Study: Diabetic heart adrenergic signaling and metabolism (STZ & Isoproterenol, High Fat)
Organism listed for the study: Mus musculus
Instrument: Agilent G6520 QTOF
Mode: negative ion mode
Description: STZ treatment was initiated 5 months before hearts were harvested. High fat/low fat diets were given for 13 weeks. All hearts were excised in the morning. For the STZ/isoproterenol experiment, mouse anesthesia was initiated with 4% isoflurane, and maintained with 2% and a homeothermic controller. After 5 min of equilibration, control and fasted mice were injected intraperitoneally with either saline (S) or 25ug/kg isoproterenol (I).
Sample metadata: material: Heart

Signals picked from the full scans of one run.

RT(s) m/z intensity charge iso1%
139 765.936 6.3e2 - -
140 638.211 1.2e3 - -
140 631.282 1.1e3 - -
140 114.935 1.0e3 - -
140 559.250 1.0e3 - -
140 736.641 9.3e2 - -
140 809.382 8.4e2 - -
140 747.363 8.3e2 - -
140 824.979 8.3e2 - -
140 695.182 5.6e2 - -
141 707.322 1.2e3 - -
141 603.271 1.2e3 - -
141 561.255 1.2e3 - -
141 389.149 1.2e3 - -
141 595.262 1.1e3 - -
141 137.892 1.1e3 - -
141 619.275 1.1e3 - -
141 779.346 1.1e3 - -
141 827.626 1.0e3 - -
141 547.241 9.8e2 - -
141 749.357 8.9e2 - -
141 529.242 8.3e2 - -
141 677.303 8.3e2 - -
141 113.061 8.2e2 - -
141 751.346 8.2e2 - -
141 543.246 8.1e2 - -
141 795.357 7.6e2 - -
141 605.266 7.3e2 - -
141 249.041 7.1e2 - -
141 703.323 6.8e2 - -
141 879.410 5.6e2 - -
142 653.285 1.3e3 - -
142 647.282 1.2e3 - -
142 693.317 1.1e3 - -
142 763.355 9.9e2 - -
142 671.325 7.2e2 - -
142 629.301 6.1e2 - -
143 302.983 9.2e2 - -
144 727.994 1.1e3 - -
145 417.323 8.6e2 - -
145 256.239 7.7e2 - -
146 305.084 1.1e3 - -
146 329.036 8.3e2 - -
146 700.499 7.5e2 - -
147 747.499 8.6e2 - -
147 111.001 7.1e2 - -
148 648.471 8.1e2 - -
148 241.218 5.8e2 - -
149 195.811 1.3e3 - -
149 160.842 9.9e2 - -
149 845.609 8.1e2 - -
149 116.072 7.1e2 - -
149 316.884 6.0e2 - -
149 730.951 5.8e2 - -
151 599.234 8.1e2 - -
151 581.958 8.0e2 - -
151 894.950 5.8e2 - -
151 580.969 5.7e2 - -
152 744.952 8.3e2 - -
152 844.946 7.9e2 - -
153 694.962 7.0e2 - -
153 314.902 6.2e2 - -
154 208.072 1.2e3 - -
154 430.975 9.9e2 - -
154 275.105 6.8e2 - -
155 136.935 1.0e3 - -
155 750.606 6.1e2 - -
155 530.969 5.8e2 - -
157 389.311 8.7e2 - -
158 480.972 9.2e2 - -
158 174.955 6.6e2 - -
159 380.976 8.7e2 - -
159 193.057 5.9e2 - -
160 199.807 7.9e2 - -
161 312.908 8.1e2 - -
161 230.987 6.9e2 - -
161 751.590 5.7e2 - -
162 330.975 9.0e2 - -
162 196.906 7.8e2 - -
162 230.916 5.7e2 - -
164 256.237 8.4e2 - -
165 176.898 1.2e3 - -
166 423.225 9.6e2 - -
167 208.070 1.3e3 - -
167 281.248 8.1e2 - -
167 800.619 7.3e2 - -
167 311.168 7.0e2 - -
167 249.037 6.9e2 - -
169 316.881 6.4e2 - -
169 332.268 6.0e2 - -
172 130.993 8.2e2 - -
172 465.140 7.5e2 - -
173 259.923 6.6e2 - -
174 180.992 6.2e2 - -
174 519.110 5.8e2 - -
175 325.033 9.2e2 - -
176 330.919 8.9e2 - -
176 241.217 7.7e2 - -
176 480.972 7.7e2 - -
176 174.058 7.2e2 - -
